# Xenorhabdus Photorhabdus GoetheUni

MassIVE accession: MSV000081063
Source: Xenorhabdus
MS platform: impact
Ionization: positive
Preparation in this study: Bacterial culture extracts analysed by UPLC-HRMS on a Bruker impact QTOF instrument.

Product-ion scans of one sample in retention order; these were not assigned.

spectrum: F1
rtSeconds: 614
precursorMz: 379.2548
masses: [379.2559,155.0425,362.2293,138.0146,363.2331,110.0189]
heights: [1.00,0.81,0.19,0.12,0.04,0.03]

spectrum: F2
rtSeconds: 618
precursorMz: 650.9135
masses: [338.2069,239.1390,168.1021,650.9156,310.2122,451.2907,140.1064,339.2106,240.1425,311.2156,286.1745,452.2934,531.8494,169.1064,379.2545,565.3758,211.1440,197.1280,615.3944,564.3749]
heights: [1.00,0.97,0.60,0.43,0.40,0.36,0.23,0.16,0.14,0.10,0.08,0.08,0.07,0.07,0.06,0.05,0.05,0.04,0.04,0.04]

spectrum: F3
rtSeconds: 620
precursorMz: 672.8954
masses: [672.8973,168.1024,239.1388,669.8914,140.1071,623.3699,144.0789,670.3876,473.2756,310.2114,455.1629,123.1147,401.2427,623.8544,237.1218,226.9539,378.7180,107.9668,280.1801,402.2457,511.8641,191.0708,202.1286,451.2767,129.0902,467.2007,499.3558,242.9580]
heights: [1.00,0.13,0.13,0.12,0.08,0.06,0.06,0.05,0.05,0.04,0.04,0.03,0.03,0.03,0.03,0.03,0.03,0.03,0.03,0.03,0.03,0.03,0.03,0.03,0.02,0.02,0.02,0.02]

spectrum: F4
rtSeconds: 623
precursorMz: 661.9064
masses: [168.1016,239.1386,338.2087,140.1059,310.2106,211.1449,339.2102,215.1382,451.2951,169.1015,357.2127,542.8389,311.2168,102.0646,452.2966,493.8081,661.9045,244.1300,133.0878,240.1395,287.1708]
heights: [1.00,0.79,0.35,0.34,0.30,0.16,0.15,0.15,0.11,0.09,0.08,0.07,0.06,0.05,0.05,0.05,0.05,0.05,0.04,0.04,0.04]

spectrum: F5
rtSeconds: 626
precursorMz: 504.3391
masses: [504.3405,391.2567,278.1727,392.2599,345.2504,154.0824,455.3648,393.2613]
heights: [1.00,0.26,0.06,0.06,0.03,0.02,0.01,0.01]

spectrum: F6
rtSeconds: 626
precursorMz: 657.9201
masses: [239.1388,168.1016,338.2077,140.1058,310.2122,240.1416,339.2104,451.2903,286.1755,505.3425,211.1434,504.3373,215.1378,357.2110,452.2909,311.2130,169.1039,213.1605,569.3632,171.1103,456.2809,312.2185,170.1051,197.1308]
heights: [1.00,0.86,0.66,0.43,0.32,0.19,0.16,0.12,0.11,0.10,0.10,0.10,0.08,0.08,0.07,0.07,0.06,0.05,0.05,0.05,0.04,0.04,0.04,0.04]

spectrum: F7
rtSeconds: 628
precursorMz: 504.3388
masses: [504.3403,391.2560,278.1721,392.2612,405.2718,345.2532,154.0842,406.2746,455.3731,210.1842,268.2448,346.2585,246.1913,371.1622]
heights: [1.00,0.19,0.06,0.05,0.03,0.02,0.01,0.01,0.01,0.01,0.01,0.01,0.01,0.01]

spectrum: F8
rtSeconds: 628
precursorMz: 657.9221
masses: [239.1391,338.2062,168.1022,310.2125,451.2907,140.1063,657.9268,339.2093,452.2928,240.1423,286.1776,169.1038,357.2135,311.2108,564.3745,211.1432,456.2773]
heights: [1.00,0.96,0.68,0.49,0.39,0.28,0.26,0.19,0.12,0.11,0.09,0.09,0.07,0.07,0.06,0.06,0.05]

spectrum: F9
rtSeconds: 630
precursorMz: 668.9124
masses: [239.1387,338.2079,168.1013,451.2925,310.2114,339.2109,668.9133,657.9264,140.1051,658.4276,240.1447,549.8517,658.9282,666.3596,311.2159,564.3751,169.1054,395.2748,452.2885,550.3480,221.1376,667.3603,286.1781,456.2813]
heights: [1.00,0.92,0.71,0.34,0.32,0.32,0.26,0.20,0.19,0.16,0.12,0.12,0.10,0.10,0.09,0.08,0.06,0.06,0.06,0.05,0.05,0.04,0.04,0.04]

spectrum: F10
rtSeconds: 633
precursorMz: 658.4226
masses: [239.1389,168.1017,338.2068,310.2121,561.3982,451.2890,140.1052,169.1032,357.2119,339.2073,312.1895,211.1431,169.1322,197.1274,371.1637,215.1379,562.4032,311.2148,286.1729,564.3647,239.1697,116.0653,183.1122,212.1467,213.1589,171.1125,395.2683,323.3054]
heights: [1.00,0.82,0.55,0.44,0.30,0.29,0.23,0.17,0.17,0.16,0.15,0.13,0.13,0.13,0.11,0.11,0.11,0.10,0.09,0.09,0.08,0.08,0.08,0.08,0.08,0.08,0.08,0.06]

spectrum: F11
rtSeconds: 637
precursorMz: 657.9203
masses: [239.1383,168.1016,338.2066,140.1053,310.2126,286.1759,451.2900,339.2090,169.1037,311.2135,240.1405,357.2111,296.1970,143.0808,215.1396,141.1088,213.1575,211.1440,212.1462]
heights: [1.00,1.00,0.62,0.40,0.35,0.13,0.11,0.11,0.10,0.08,0.07,0.07,0.07,0.06,0.06,0.06,0.05,0.04,0.04]

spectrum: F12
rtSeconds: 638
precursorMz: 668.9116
masses: [239.1389,168.1013,338.2070,140.1056,310.2122,240.1416,339.2065,211.1434,311.2128,451.2896,504.3400,286.1768,169.1030,550.3489,505.3463,143.0801]
heights: [1.00,0.96,0.60,0.39,0.32,0.21,0.12,0.09,0.07,0.07,0.07,0.07,0.05,0.05,0.04,0.04]

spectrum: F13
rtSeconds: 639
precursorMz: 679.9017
masses: [679.9058,168.1015,630.3737,338.2096,676.8971,140.1054,239.1390,677.3995,630.8740,631.3699,677.8984,310.2109,339.2087,670.9010,107.9656,591.3448,406.1750,240.1426,144.0795,627.3652,677.4506,211.1471,617.3267,547.3257,581.8441,244.1640,175.0331,340.0923]
heights: [1.00,0.14,0.09,0.09,0.09,0.07,0.06,0.06,0.04,0.04,0.04,0.03,0.02,0.02,0.02,0.02,0.02,0.02,0.02,0.02,0.02,0.02,0.02,0.02,0.02,0.02,0.02,0.02]

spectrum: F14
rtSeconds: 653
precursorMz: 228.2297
masses: [228.2319,102.0893,116.1047,121.0622,149.1304,97.0642,224.1275,144.0776,100.0851,111.1130,126.9677,118.9378,129.0758,165.0562,99.0061,114.0897,145.0887,179.9960,98.0583,98.9732,107.0914,117.9792,96.0875,97.9664,100.0717,105.0660,111.0451,118.9669]
heights: [1.00,0.25,0.07,0.06,0.05,0.04,0.03,0.02,0.02,0.02,0.02,0.02,0.02,0.02,0.02,0.02,0.02,0.02,0.02,0.02,0.02,0.02,0.02,0.02,0.02,0.02,0.02,0.02]

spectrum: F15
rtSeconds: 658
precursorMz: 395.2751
masses: [395.2762,155.0405,393.2722,149.0214,97.1001,109.0977,138.0152,107.0826,195.1235,252.2300,393.1977,167.1590,129.9833,376.2454,211.1461,110.1033,147.1123,155.1445,335.1638,339.2879,391.3424,107.9687,121.0081,186.1603,117.9716,156.1455,133.9717,116.9666]
heights: [1.00,0.14,0.12,0.04,0.03,0.03,0.03,0.03,0.03,0.02,0.02,0.02,0.02,0.02,0.02,0.02,0.02,0.02,0.02,0.02,0.02,0.02,0.02,0.02,0.02,0.02,0.02,0.02]

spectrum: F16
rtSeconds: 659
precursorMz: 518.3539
masses: [518.3555,419.2878,420.2900,306.2032,373.2822,154.0827,469.3832]
heights: [1.00,0.22,0.06,0.05,0.02,0.02,0.01]

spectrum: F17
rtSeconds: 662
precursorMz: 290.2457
masses: [105.0681,122.0938,106.0713,103.0524,290.2489]
heights: [1.00,0.21,0.11,0.11,0.11]

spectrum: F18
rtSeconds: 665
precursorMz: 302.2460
masses: [105.0681,122.0953,302.2476,106.0715,103.0524]
heights: [1.00,0.18,0.13,0.07,0.05]

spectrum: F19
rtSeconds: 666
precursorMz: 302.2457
masses: [105.0679,122.0951,302.2474,106.0714,103.0522,148.0753]
heights: [1.00,0.21,0.15,0.10,0.05,0.04]

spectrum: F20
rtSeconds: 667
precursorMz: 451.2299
masses: [451.2296,337.1623,223.0945,251.1240,365.1921,107.9648,447.2463,157.0854,449.1918,338.1633,97.0629,202.1158,449.1644,116.0778,255.2094,253.1301,366.1886,98.0657,158.0882,95.0587,249.9168,310.0497,366.8201,185.8919,313.2720,315.1556,376.2268,193.1448]
heights: [1.00,0.25,0.21,0.12,0.06,0.05,0.04,0.02,0.02,0.02,0.02,0.02,0.02,0.02,0.02,0.02,0.02,0.01,0.01,0.01,0.01,0.01,0.01,0.01,0.01,0.01,0.01,0.01]

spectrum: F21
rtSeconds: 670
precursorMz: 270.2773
masses: [270.2786,158.1537,102.0898,159.1566,197.1142,142.1231]
heights: [1.00,0.72,0.17,0.07,0.05,0.03]

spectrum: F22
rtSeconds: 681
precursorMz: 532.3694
masses: [532.3713,433.3032,320.2196,434.3058,419.2864,154.0822,306.2038,389.2961,420.2919,373.2818,387.2988,483.3957]
heights: [1.00,0.22,0.06,0.06,0.06,0.02,0.02,0.02,0.02,0.01,0.01,0.01]

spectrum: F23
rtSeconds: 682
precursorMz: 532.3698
masses: [532.3712,419.2878,433.3030,306.2038,420.2905,154.0823,434.3074,320.2191,373.2828,483.3973,387.2978]
heights: [1.00,0.16,0.10,0.04,0.03,0.02,0.02,0.02,0.01,0.01,0.01]

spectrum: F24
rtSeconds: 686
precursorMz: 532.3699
masses: [532.3712,419.2877,306.2033,420.2918,373.2820,154.0831,483.3975,307.2066]
heights: [1.00,0.21,0.05,0.05,0.02,0.02,0.01,0.01]

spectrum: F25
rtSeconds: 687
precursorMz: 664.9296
masses: [532.3728,239.1384,338.2061,168.1021,664.9313,533.3754,310.2126,451.2907,339.2113,240.1427,140.1048,226.9532,286.1743,169.1032,311.2135,156.0397,452.2944,534.3772,516.3354,357.2076,545.8719,546.3633,399.2168]
heights: [1.00,0.94,0.89,0.48,0.40,0.33,0.32,0.32,0.24,0.23,0.22,0.17,0.11,0.08,0.08,0.07,0.06,0.05,0.05,0.05,0.04,0.04,0.04]

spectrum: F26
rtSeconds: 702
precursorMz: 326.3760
masses: [326.3774,186.2212,187.2244,184.2053,101.0581,118.0862]
heights: [1.00,0.19,0.04,0.02,0.01,0.01]

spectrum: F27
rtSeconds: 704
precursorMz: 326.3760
masses: [326.3777,186.2210,187.2240,184.2045,105.0688]
heights: [1.00,0.15,0.02,0.02,0.01]

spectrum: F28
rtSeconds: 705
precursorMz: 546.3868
masses: [546.3868,433.3029,320.2197,434.3076,387.2960,154.0828,497.4125,415.2913]
heights: [1.00,0.29,0.07,0.07,0.03,0.03,0.02,0.01]

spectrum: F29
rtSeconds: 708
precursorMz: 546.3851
masses: [546.3868,433.3026,434.3060,320.2190,387.2980,154.0827,497.4138,321.2225,525.4088,435.3097]
heights: [1.00,0.20,0.05,0.04,0.03,0.02,0.01,0.01,0.01,0.01]

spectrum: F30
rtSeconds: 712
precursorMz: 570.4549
masses: [133.0846,371.2276,177.1114,372.2329,226.9516,570.4564,221.1367,158.9643,283.1743,134.0878,239.1500,228.9540,265.1616]
heights: [1.00,0.85,0.40,0.14,0.13,0.11,0.10,0.09,0.07,0.06,0.05,0.04,0.04]

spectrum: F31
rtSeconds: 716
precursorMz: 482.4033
masses: [283.1748,133.0844,177.1112,284.1773,195.1217,178.1163,134.0878,480.3668,285.1823]
heights: [1.00,0.70,0.21,0.10,0.07,0.06,0.06,0.05,0.05]

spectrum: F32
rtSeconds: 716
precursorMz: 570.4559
masses: [371.2274,133.0847,177.1121,372.2335,221.1368,570.4558,283.1734,134.0884,226.9507,265.1659,158.9645,327.2037]
heights: [1.00,0.95,0.35,0.18,0.14,0.14,0.06,0.05,0.05,0.04,0.04,0.04]

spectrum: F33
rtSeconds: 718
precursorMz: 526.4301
masses: [327.2008,133.0844,177.1124,328.2049,221.1389,526.4310,524.3933,283.1737,239.1478]
heights: [1.00,0.90,0.26,0.19,0.10,0.08,0.07,0.06,0.05]

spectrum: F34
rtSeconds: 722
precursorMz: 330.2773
masses: [105.0681,122.0948,330.2796,106.0714]
heights: [1.00,0.19,0.14,0.04]

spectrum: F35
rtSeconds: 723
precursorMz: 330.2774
masses: [105.0680,122.0950,330.2784,106.0712]
heights: [1.00,0.25,0.19,0.05]

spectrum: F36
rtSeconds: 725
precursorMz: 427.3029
masses: [427.3032,226.9513,158.9632,425.2877,314.2780,101.0698,140.0668,389.3181,357.1483,245.1427,313.2715,129.9867,240.2397,135.0760,227.8517,107.9629,330.2725,368.9807,202.1025,184.8920,423.3036,299.1559,312.2645,344.1729,270.9666,319.8930,369.2839,113.0285]
heights: [1.00,0.12,0.09,0.03,0.03,0.02,0.02,0.02,0.02,0.01,0.01,0.01,0.01,0.01,0.01,0.01,0.01,0.01,0.01,0.01,0.01,0.01,0.01,0.01,0.01,0.01,0.01,0.01]

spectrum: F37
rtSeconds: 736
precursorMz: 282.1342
masses: [252.1254,222.1152,215.1058,223.1198,207.0911,229.1222,231.1204,214.0994,208.0977,243.1213,253.1291,200.0823,241.1221,209.1065,226.0988,216.1142,206.0866,221.1080]
heights: [1.00,0.51,0.25,0.21,0.20,0.16,0.16,0.11,0.08,0.08,0.07,0.07,0.06,0.06,0.06,0.06,0.05,0.04]

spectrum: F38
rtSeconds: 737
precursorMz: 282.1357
masses: [252.1257,222.1146,215.1067,207.0909,229.1221,231.1188,223.1208,214.0993,243.1207,253.1273,208.0982,209.1074,201.0923,241.1206,200.0832,234.1140,235.1044,221.1050]
heights: [1.00,0.42,0.30,0.23,0.17,0.16,0.15,0.14,0.14,0.12,0.07,0.06,0.05,0.05,0.05,0.04,0.04,0.04]

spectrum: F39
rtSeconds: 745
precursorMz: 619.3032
masses: [619.3064,119.0837,601.2951,120.0871,602.2979,603.3030,133.0609,598.3294,218.9202,311.1676,226.0953,337.3080,312.1654,245.1174,117.0678,553.2563,134.0331,300.9146,119.0140,225.0977]
heights: [1.00,0.14,0.07,0.03,0.03,0.01,0.01,0.01,0.01,0.01,0.01,0.01,0.01,0.01,0.01,0.01,0.01,0.01,0.01,0.01]

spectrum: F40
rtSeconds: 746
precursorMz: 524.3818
masses: [359.2440,360.2433,359.7452,240.1299,360.7437,241.1280,239.2358,241.0233,361.2437,358.2422,95.0837,405.2118,358.7495,357.7475,479.2515,109.0994,242.1276,481.2420,133.0845,403.2125,406.2120,387.2044]
heights: [1.00,0.47,0.40,0.31,0.16,0.14,0.13,0.12,0.12,0.10,0.09,0.08,0.08,0.07,0.07,0.06,0.05,0.05,0.05,0.05,0.04,0.04]

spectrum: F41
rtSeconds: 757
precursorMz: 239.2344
masses: [95.0838,105.0674,129.9792,135.9656,103.0536,146.9571,156.0494,127.9622,183.0044,97.0899,145.9611,131.9948,167.9845,116.0218,111.9572,136.9534,175.9747,123.1072,188.0374,95.0471,128.9593,166.9832,100.9556,141.9816,118.9707,148.9580,159.9779,106.0746]
heights: [1.00,0.24,0.18,0.15,0.11,0.11,0.10,0.09,0.09,0.09,0.08,0.08,0.08,0.08,0.07,0.07,0.07,0.07,0.07,0.07,0.07,0.07,0.07,0.07,0.06,0.06,0.06,0.06]

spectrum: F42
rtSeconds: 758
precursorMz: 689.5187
masses: [354.2690,353.2658,355.2718,359.2442,360.2421,359.7457,524.3826,313.2728,356.2738,239.2368,524.8846,360.7442,479.2509,226.9511]
heights: [1.00,0.64,0.59,0.33,0.16,0.13,0.10,0.08,0.08,0.08,0.06,0.05,0.05,0.05]

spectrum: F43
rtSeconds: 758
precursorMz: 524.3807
masses: [359.2437,360.2424,313.2715,359.7468,239.2361,479.2512,405.2115,360.7438,387.2034,95.0830,358.2461,314.2759,461.2387,327.2019,109.0991,241.1283,357.7481,361.7444,481.2478,240.1286,240.2393,407.2138]
heights: [1.00,0.34,0.33,0.26,0.25,0.22,0.16,0.15,0.13,0.12,0.09,0.09,0.08,0.08,0.07,0.06,0.06,0.05,0.05,0.04,0.04,0.04]

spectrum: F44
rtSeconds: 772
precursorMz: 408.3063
masses: [250.1773,221.1745,178.1197,266.1722,206.1504,150.0870,164.1040,108.0408,136.0725,122.0561,251.1801,192.1361,248.1614,137.0793,222.1784,95.0304,179.1258,123.0639,267.1769,151.0952]
heights: [1.00,0.34,0.31,0.23,0.19,0.19,0.17,0.15,0.14,0.13,0.13,0.11,0.10,0.09,0.07,0.06,0.05,0.05,0.05,0.04]

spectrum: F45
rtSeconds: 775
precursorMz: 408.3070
masses: [250.1768,266.1726,178.1194,221.1745,206.1510,251.1808,136.0718,164.1050,150.0882,248.1615,95.0318,122.0559,108.0401,192.1348,137.0804,406.2927,267.1768,123.0624,179.1256,151.0952,220.1674,165.1094,222.1787,109.0476]
heights: [1.00,0.30,0.28,0.27,0.22,0.17,0.16,0.14,0.13,0.11,0.08,0.08,0.08,0.08,0.07,0.07,0.06,0.05,0.05,0.05,0.05,0.05,0.05,0.04]

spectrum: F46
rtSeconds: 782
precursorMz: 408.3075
masses: [250.1772,178.1194,221.1753,206.1512,164.1048,150.0890,266.1739,136.0720,108.0408,251.1804,192.1360,95.0321,122.0562,137.0802,248.1622,179.1261,109.0482,207.1560,222.1791,220.1661,123.0634]
heights: [1.00,0.31,0.29,0.21,0.19,0.17,0.16,0.15,0.14,0.12,0.12,0.11,0.11,0.09,0.08,0.07,0.06,0.05,0.05,0.05,0.04]

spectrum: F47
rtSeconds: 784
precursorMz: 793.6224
masses: [221.1744,250.1771,266.1725,222.1796,408.3083,220.1664,362.3020,251.1804,206.1512,178.1197,150.0867,294.1661,164.1059,249.1693]
heights: [1.00,0.77,0.25,0.15,0.11,0.10,0.10,0.09,0.09,0.06,0.05,0.04,0.04,0.04]

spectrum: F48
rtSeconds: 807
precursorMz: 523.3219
masses: [523.3233,463.3031,464.3062,381.2993,365.2659,403.2847,159.0652,382.3019,265.2508,160.0692,97.0993,133.0837,367.2733,465.3092]
heights: [1.00,0.32,0.10,0.06,0.06,0.05,0.05,0.03,0.02,0.02,0.02,0.02,0.01,0.01]

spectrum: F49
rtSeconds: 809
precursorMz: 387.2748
masses: [241.0214,95.0827,208.9955,243.0168,148.9735,385.2906,166.9843,150.9891,176.9804,167.0365,199.0002,96.0871,150.9693,254.1472,219.0170,109.0999,154.9821,111.1149,341.2014,168.9823,210.9927,341.2989,342.2017,118.9621,223.0126,155.0118,110.1024,190.9875]
heights: [1.00,0.64,0.60,0.32,0.29,0.28,0.26,0.23,0.23,0.18,0.17,0.16,0.15,0.15,0.15,0.14,0.14,0.14,0.14,0.14,0.14,0.14,0.13,0.13,0.12,0.11,0.11,0.11]

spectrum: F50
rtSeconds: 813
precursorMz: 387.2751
masses: [184.8882,385.2922,252.8775,387.2746,249.9143,157.0830,149.0223,241.0219,129.9856,125.1382,255.0491,258.0984,306.8938,368.3925,271.8941,384.3134,151.0913,385.4102,147.0237,202.8986,288.8380,134.0893,276.0026,121.1009,175.0369,342.3097,120.0014,167.9154]
heights: [1.00,0.95,0.73,0.61,0.45,0.37,0.33,0.28,0.25,0.24,0.23,0.22,0.21,0.21,0.21,0.21,0.20,0.20,0.19,0.19,0.18,0.15,0.15,0.15,0.14,0.14,0.14,0.13]

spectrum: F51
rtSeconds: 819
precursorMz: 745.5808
masses: [382.3002,381.2966,383.3032,387.2755,384.3062,387.7775,388.2748]
heights: [1.00,0.76,0.45,0.10,0.06,0.05,0.05]
